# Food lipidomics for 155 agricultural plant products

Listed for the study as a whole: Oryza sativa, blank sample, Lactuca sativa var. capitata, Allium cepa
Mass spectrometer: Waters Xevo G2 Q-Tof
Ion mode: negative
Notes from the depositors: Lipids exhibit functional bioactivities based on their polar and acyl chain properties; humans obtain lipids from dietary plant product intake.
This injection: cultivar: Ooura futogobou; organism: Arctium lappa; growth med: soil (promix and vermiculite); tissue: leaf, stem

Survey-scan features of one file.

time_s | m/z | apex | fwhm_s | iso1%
751 | 226.9042 | 2.3e2 | 2 | -
751 | 123.0539 | 1.5e2 | 1 | -
751 | 100.9332 | 5.5e2 | 5 | -
752 | 106.0382 | 2.5e2 | 3 | -
752 | 125.0360 | 2.2e2 | 3 | -
752 | 137.0102 | 3.6e2 | 2 | -
752 | 134.0358 | 1.5e2 | 5 | -
752 | 322.7132 | 2.8e2 | 1 | -
752 | 673.4651 | 2.3e2 | 3 | -
752 | 219.8453 | 1.5e2 | 1 | -
752 | 201.9586 | 3.0e2 | 2 | -
753 | 146.9636 | 2.7e2 | 2 | -
753 | 195.8093 | 2.3e2 | 2 | -
754 | 148.0521 | 1.8e2 | 2 | -
754 | 124.0525 | 1.5e2 | 4 | -
754 | 816.4015 | 1.6e2 | 2 | -
755 | 142.8828 | 4.2e2 | 2 | -
755 | 146.9667 | 2.6e2 | 9 | -
755 | 106.0413 | 2.3e2 | 2 | -
755 | 791.4125 | 2.1e2 | 2 | -
755 | 139.0066 | 1.8e2 | 3 | -
756 | 694.4382 | 3.8e2 | 1 | -
756 | 937.5372 | 2.2e2 | 2 | -
756 | 124.0473 | 1.5e2 | 3 | -
756 | 144.8800 | 3.9e2 | 1 | -
756 | 123.0572 | 2.9e2 | 3 | -
756 | 112.9866 | 2.6e2 | 1 | -
756 | 320.7192 | 2.4e2 | 3 | -
757 | 793.4363 | 4.6e2 | 2 | -
757 | 322.7194 | 3.3e2 | 2 | -
757 | 158.9770 | 2.9e2 | 3 | -
757 | 134.0340 | 1.6e2 | 4 | -
757 | 673.4615 | 2.0e2 | 2 | -
758 | 758.4525 | 2.0e2 | 3 | -
758 | 137.0368 | 2.0e2 | 4 | -
759 | 157.9301 | 2.9e2 | 3 | -
759 | 670.4635 | 2.0e2 | 1 | -
759 | 673.4825 | 3.1e2 | 3 | -
759 | 142.8817 | 2.9e2 | 3 | -
760 | 670.4513 | 3.5e2 | 1 | -
760 | 734.4653 | 1.8e2 | 3 | -
760 | 793.4247 | 2.4e2 | 5 | -
760 | 791.4146 | 4.7e2 | 6 | -
760 | 769.4349 | 3.8e2 | 3 | -
760 | 127.0498 | 2.8e2 | 1 | -
761 | 216.9155 | 3.0e2 | 2 | -
761 | 146.9706 | 2.5e2 | 2 | -
761 | 146.9624 | 2.2e2 | 2 | -
762 | 699.4938 | 2.5e2 | 3 | -
763 | 322.7206 | 2.7e2 | 2 | -
763 | 174.9601 | 1.9e2 | 2 | -
763 | 158.9737 | 4.4e2 | 1 | -
763 | 174.9519 | 2.0e2 | 2 | -
763 | 793.4306 | 4.3e2 | 2 | -
764 | 694.4603 | 6.5e2 | 3 | -
764 | 324.7133 | 2.4e2 | 2 | -
764 | 130.0417 | 1.7e2 | 1 | -
764 | 106.0408 | 2.5e2 | 4 | -
764 | 137.0405 | 1.6e2 | 3 | -
764 | 124.0501 | 1.6e2 | 3 | -
764 | 174.9557 | 2.6e2 | 2 | -
765 | 769.4364 | 4.8e2 | 1 | -
765 | 698.4973 | 3.5e2 | 2 | -
765 | 739.4501 | 2.1e2 | 2 | -
765 | 187.9429 | 2.5e2 | 1 | -
765 | 791.4148 | 2.8e2 | 2 | -
765 | 100.9314 | 2.8e2 | 3 | -
766 | 137.0057 | 3.3e2 | 1 | -
766 | 127.0493 | 1.5e2 | 3 | -
766 | 691.4368 | 3.4e2 | 2 | -
766 | 112.9979 | 2.9e2 | 2 | -
767 | 221.8451 | 1.8e2 | 2 | -
767 | 137.0102 | 2.3e2 | 1 | -
767 | 146.9645 | 2.0e2 | 4 | -
767 | 148.0489 | 1.5e2 | 2 | -
767 | 142.8825 | 3.0e2 | 2 | -
767 | 123.0489 | 1.9e2 | 1 | -
768 | 670.4482 | 3.6e2 | 3 | -
768 | 100.9348 | 2.6e2 | 2 | -
768 | 144.8778 | 2.5e2 | 4 | -
768 | 320.7132 | 2.3e2 | 2 | -
768 | 162.8386 | 3.5e2 | 3 | -
768 | 123.0591 | 2.8e2 | 2 | -
768 | 134.8655 | 1.8e2 | 2 | -
769 | 169.8811 | 1.8e2 | 3 | -
769 | 691.4507 | 2.6e2 | 2 | -
769 | 137.0301 | 1.8e2 | 3 | -
770 | 106.0380 | 1.7e2 | 2 | -
770 | 187.9350 | 1.5e2 | 3 | -
770 | 673.4851 | 4.7e2 | 4 | 44
771 | 146.8803 | 1.8e2 | 2 | -
771 | 231.9340 | 2.3e2 | 2 | -
771 | 158.9774 | 2.1e2 | 1 | -
772 | 106.0420 | 2.6e2 | 1 | -
772 | 144.8819 | 3.7e2 | 2 | -
772 | 124.0508 | 2.1e2 | 1 | -
772 | 123.0541 | 2.0e2 | 5 | -
773 | 670.4513 | 2.7e2 | 3 | -
773 | 142.8804 | 1.9e2 | 1 | -
774 | 694.4452 | 4.3e2 | 5 | -
